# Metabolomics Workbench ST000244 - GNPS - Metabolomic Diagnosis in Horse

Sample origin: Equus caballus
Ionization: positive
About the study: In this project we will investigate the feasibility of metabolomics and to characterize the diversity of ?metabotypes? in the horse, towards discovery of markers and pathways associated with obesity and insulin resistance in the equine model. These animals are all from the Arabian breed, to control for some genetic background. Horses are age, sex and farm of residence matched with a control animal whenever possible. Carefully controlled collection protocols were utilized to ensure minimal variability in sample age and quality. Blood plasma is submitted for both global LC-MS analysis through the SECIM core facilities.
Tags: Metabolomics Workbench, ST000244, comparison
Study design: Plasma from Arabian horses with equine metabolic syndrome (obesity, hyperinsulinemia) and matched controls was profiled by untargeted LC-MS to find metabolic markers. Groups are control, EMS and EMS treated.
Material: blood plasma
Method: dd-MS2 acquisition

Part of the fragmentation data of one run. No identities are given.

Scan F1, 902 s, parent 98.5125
dominant: 57.046
intermediate: 58.030
minor: 82.066

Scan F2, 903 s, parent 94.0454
dominant: 54.035
intermediate: 67.055	68.050	77.905

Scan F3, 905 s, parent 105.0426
dominant: 58.066	64.016
intermediate: 61.040	95.049	105.045

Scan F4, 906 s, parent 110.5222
dominant: 87.004	88.005	96.010	97.010
intermediate: 58.051	70.066	72.938	106.015
minor: 107.092

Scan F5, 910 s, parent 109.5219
dominant: 87.004	96.010
intermediate: 74.998	84.003
minor: 77.999	86.007	98.014

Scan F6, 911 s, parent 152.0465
dominant: 88.005	89.002	97.010	98.008	111.020
intermediate: 100.015	106.015	115.964	133.975	138.980

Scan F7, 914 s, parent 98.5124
dominant: 57.046
minor: 56.050	58.029	82.066

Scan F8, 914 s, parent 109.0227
dominant: 87.005	96.010
intermediate: 74.998	84.003	86.007	98.014
minor: 69.045	71.941	77.999

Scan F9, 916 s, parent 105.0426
dominant: 58.066	64.016
intermediate: 61.040	95.050	105.045
minor: 57.981	65.020

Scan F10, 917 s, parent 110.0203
dominant: 87.004	88.005	96.010	97.010
intermediate: 84.003

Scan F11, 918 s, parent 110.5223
dominant: 87.005	88.005	96.010	97.010	106.015
intermediate: 74.998

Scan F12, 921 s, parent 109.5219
dominant: 87.004	96.010
intermediate: 74.998	77.999	86.007	98.014
minor: 69.045	84.004	90.948

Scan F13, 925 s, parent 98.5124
dominant: 57.045
minor: 58.029	82.066

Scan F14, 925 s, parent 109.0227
dominant: 87.004	96.010
intermediate: 74.998	77.999	86.007	98.014
minor: 84.003

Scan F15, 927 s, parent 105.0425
dominant: 58.066	64.016
intermediate: 61.040	95.049	105.045
minor: 60.082

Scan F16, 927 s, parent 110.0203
dominant: 87.004	88.005	96.010	97.010
minor: 68.094	84.003	106.015

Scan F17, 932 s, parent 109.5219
dominant: 87.004	96.010
intermediate: 74.998	98.014
minor: 77.999	84.003	86.007

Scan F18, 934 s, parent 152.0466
dominant: 88.005	89.002	97.010	98.008	111.020
intermediate: 106.015	112.018	115.964	133.975	138.980

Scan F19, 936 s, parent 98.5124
dominant: 57.046
minor: 56.050	58.030

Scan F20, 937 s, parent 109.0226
dominant: 87.004	96.010
intermediate: 84.003	86.007	98.014
minor: 74.998

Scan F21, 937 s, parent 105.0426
dominant: 58.066	64.016
intermediate: 61.040	105.045
minor: 95.050

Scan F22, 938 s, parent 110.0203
dominant: 87.005	88.005	96.010	97.010
minor: 52.051	104.850

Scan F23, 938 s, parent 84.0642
dominant: 56.050
intermediate: 66.024	74.061

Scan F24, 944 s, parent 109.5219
dominant: 87.004	96.010
intermediate: 74.998
minor: 72.938	77.999	84.003	86.007

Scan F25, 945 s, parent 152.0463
dominant: 88.005	89.002	97.010	98.008	111.020
intermediate: 100.015	106.015	115.964	133.975	138.980

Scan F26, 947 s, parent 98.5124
dominant: 57.045
minor: 58.029	82.066

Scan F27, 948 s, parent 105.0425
dominant: 58.066	64.016
intermediate: 61.040
minor: 59.903	60.081	105.045

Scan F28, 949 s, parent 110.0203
dominant: 87.005	88.004	96.010	97.010
intermediate: 69.049	106.015
minor: 56.027	71.941

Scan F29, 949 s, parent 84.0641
dominant: 56.050	74.097
intermediate: 73.065

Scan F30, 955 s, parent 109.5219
dominant: 87.005	96.010
intermediate: 74.998
minor: 69.045	72.938	77.999	86.007	98.014

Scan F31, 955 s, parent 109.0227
dominant: 87.005	96.010
intermediate: 74.998	86.007	98.014
minor: 84.004

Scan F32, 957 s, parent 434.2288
dominant: 77.042	79.022	91.058	93.037	105.073
intermediate: 59.032	61.011	73.047	75.027	119.089

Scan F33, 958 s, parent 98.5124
dominant: 57.046
minor: 56.050	58.029	82.066

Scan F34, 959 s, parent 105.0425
dominant: 58.066	64.017
intermediate: 61.040
minor: 60.082	76.970	95.049	105.045

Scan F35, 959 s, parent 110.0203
dominant: 87.004	88.005	96.010	97.010
intermediate: 70.066	106.015

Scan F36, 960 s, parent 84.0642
dominant: 56.050	74.097
intermediate: 59.050	73.066

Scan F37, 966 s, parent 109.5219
dominant: 87.005	96.010
intermediate: 86.007
minor: 69.045	72.938	74.998	77.999	84.003	98.014

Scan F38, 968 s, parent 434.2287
dominant: 75.027	77.042	79.021	91.058	93.037	105.073
intermediate: 59.032	61.011	73.047	95.016

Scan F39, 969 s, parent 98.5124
dominant: 57.046
minor: 56.050	58.029

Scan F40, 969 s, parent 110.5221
dominant: 87.005	88.005	97.010
intermediate: 90.054	96.010	106.015

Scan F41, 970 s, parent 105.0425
dominant: 58.066	64.017
intermediate: 61.040	105.045
minor: 60.081	65.994	84.906	92.078

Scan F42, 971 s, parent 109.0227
dominant: 87.005	96.010
intermediate: 74.998	84.003	86.007	98.014
minor: 69.045	77.999

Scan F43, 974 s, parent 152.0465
dominant: 88.005	89.002	97.010	98.008	111.020
intermediate: 100.015	106.015	115.964	133.975	138.980

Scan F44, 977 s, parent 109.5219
dominant: 87.005	96.010
intermediate: 74.998
minor: 72.938	77.999	84.003	86.007	98.014

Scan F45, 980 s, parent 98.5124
dominant: 57.046
minor: 56.050	58.029	58.066

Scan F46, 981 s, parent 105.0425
dominant: 58.066	64.016
intermediate: 61.040	105.045
minor: 95.050

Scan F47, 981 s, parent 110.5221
dominant: 87.005	88.005	96.010	97.010
intermediate: 106.015

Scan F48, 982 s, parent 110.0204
dominant: 87.005	88.005	96.010	97.010
intermediate: 72.938

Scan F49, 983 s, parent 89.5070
dominant: 72.081
intermediate: 70.066	72.045
minor: 85.996

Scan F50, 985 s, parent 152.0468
dominant: 88.005	89.002	97.010	98.008	111.020
intermediate: 106.015	112.018	115.964	133.975	138.980

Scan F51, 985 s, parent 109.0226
dominant: 87.005	96.010
intermediate: 74.998	86.007	98.014
minor: 69.045	77.999	84.003

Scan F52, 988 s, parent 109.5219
dominant: 87.005	96.010
intermediate: 74.998	84.003
minor: 69.045	72.938	77.999	86.007	98.014

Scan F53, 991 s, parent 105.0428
dominant: 58.066	64.017
intermediate: 61.041	105.045
minor: 59.069	65.020	95.050

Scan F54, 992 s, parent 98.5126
dominant: 57.046
minor: 58.030	82.066

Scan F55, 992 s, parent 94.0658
dominant: 54.035	94.066
minor: 68.050	72.102

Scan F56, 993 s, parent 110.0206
dominant: 87.005	88.005	96.010	97.010
intermediate: 77.999	91.073

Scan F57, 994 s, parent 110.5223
dominant: 87.005	88.005	96.010	97.010	106.015
intermediate: 54.957	56.950	62.913

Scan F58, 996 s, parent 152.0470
dominant: 88.005	89.003	97.010	98.008	111.021
intermediate: 100.015	106.015	112.018	115.964	133.975

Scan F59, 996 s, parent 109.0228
dominant: 87.005	96.010
intermediate: 74.999	77.999	84.004	86.007	98.014
minor: 71.941	95.012

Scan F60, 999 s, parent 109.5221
dominant: 87.005	96.010
intermediate: 74.999	98.014
minor: 69.046	84.003	86.007

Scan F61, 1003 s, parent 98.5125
dominant: 57.046
minor: 56.050	58.029	58.066	82.066

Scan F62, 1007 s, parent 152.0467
dominant: 88.005	89.002	97.010	98.008	111.021
intermediate: 78.999	100.015	112.018	115.964	133.975

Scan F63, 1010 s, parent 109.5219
dominant: 87.005	96.010
intermediate: 74.998	77.999	98.014
minor: 69.046	84.004	86.007

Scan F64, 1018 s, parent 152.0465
dominant: 88.005	89.003	97.010	98.008	111.021
intermediate: 106.015	112.018	115.964	133.975	138.980

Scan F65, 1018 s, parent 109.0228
dominant: 87.005	96.010
intermediate: 69.045	74.998	84.003	98.014
minor: 68.051	71.941	77.999	86.007

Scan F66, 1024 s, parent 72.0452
dominant: 72.045
intermediate: 54.035	55.019	56.050	57.058	58.030
minor: 53.606	55.043	70.030	70.066

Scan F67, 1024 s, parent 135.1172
dominant: 93.045	94.053
intermediate: 84.033	95.056
minor: 52.019	67.042	68.038	83.025	95.061	120.056

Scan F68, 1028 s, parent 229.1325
dominant: 187.098	188.106
intermediate: 106.053	147.080	165.090	189.110
minor: 65.027	124.064	139.051

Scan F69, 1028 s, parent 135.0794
dominant: 93.046	94.053	135.080
intermediate: 68.038	84.033
minor: 52.019	53.027	69.022	83.025	95.056

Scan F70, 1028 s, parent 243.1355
dominant: 161.082	179.093	202.109	220.119
intermediate: 203.112
minor: 162.085	180.096	221.122

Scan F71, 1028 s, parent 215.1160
dominant: 173.082	174.090
intermediate: 92.037	133.063	176.105	215.117
minor: 132.056	175.095	188.106

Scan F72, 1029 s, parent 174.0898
dominant: 92.037	133.063	174.090
intermediate: 65.027	106.053	147.079
minor: 83.061	93.040	134.067

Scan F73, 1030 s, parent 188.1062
dominant: 65.027	106.053	147.080	188.106
intermediate: 107.061	124.064	139.051	148.087	162.091	165.090

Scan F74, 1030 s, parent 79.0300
dominant: 52.019	79.030
intermediate: 53.003	53.027
minor: 53.998	54.011	55.019

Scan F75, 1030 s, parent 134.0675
dominant: 93.046	94.053
intermediate: 84.033
minor: 66.035	68.038	69.022	83.025	92.038	95.061	132.056

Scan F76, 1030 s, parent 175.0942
dominant: 82.054	134.072	135.080
intermediate: 92.038	94.053	95.061	108.069	133.064	161.083
minor: 83.061

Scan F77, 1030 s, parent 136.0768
dominant: 93.046	94.054	134.072
intermediate: 68.038	84.033	95.056
minor: 53.027	83.025	95.062

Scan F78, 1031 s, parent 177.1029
dominant: 82.053	94.054	134.072	135.080	175.098
intermediate: 95.061	108.069	120.056	136.083	161.083

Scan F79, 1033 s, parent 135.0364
dominant: 93.045	94.053
intermediate: 68.038	84.033
minor: 95.056

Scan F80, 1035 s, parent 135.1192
dominant: 93.045	94.053
intermediate: 68.038	84.033	95.056
minor: 83.025	95.061

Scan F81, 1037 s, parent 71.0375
dominant: 55.019	56.050	57.058	71.037

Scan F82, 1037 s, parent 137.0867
dominant: 93.045	94.049	94.053	95.057	135.075
intermediate: 84.033	85.036	94.042	95.051	95.061

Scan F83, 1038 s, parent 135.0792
dominant: 93.045	94.053	135.079
intermediate: 68.038	84.032	95.056
minor: 83.025

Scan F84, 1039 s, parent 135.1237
dominant: 93.045	94.053
intermediate: 68.038	84.032
minor: 83.025	95.056

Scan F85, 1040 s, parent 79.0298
dominant: 52.019	53.027	79.030
intermediate: 53.998
minor: 54.035	55.019

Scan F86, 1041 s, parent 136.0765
dominant: 93.045	94.053	134.072
intermediate: 68.038	84.033	95.056

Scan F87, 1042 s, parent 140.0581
dominant: 81.022	140.059
intermediate: 69.993	99.032	99.056
minor: 58.030	67.055	81.071	83.050	98.072

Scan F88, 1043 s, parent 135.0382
dominant: 93.045	94.053
intermediate: 68.038	84.033
minor: 83.025	95.056

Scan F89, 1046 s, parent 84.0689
dominant: 69.046
intermediate: 56.050	84.069

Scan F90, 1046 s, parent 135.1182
dominant: 93.045	94.053
intermediate: 68.038	84.033
minor: 83.025	95.056	95.061

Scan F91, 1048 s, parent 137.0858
dominant: 93.045	94.049	94.053	95.056	135.075
intermediate: 84.033	85.036	94.042	95.051
minor: 96.060

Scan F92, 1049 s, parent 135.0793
dominant: 93.045	94.053	135.079
intermediate: 84.033
minor: 68.038	95.056

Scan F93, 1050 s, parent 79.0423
dominant: 52.019	53.027
intermediate: 53.998	54.035
minor: 56.014
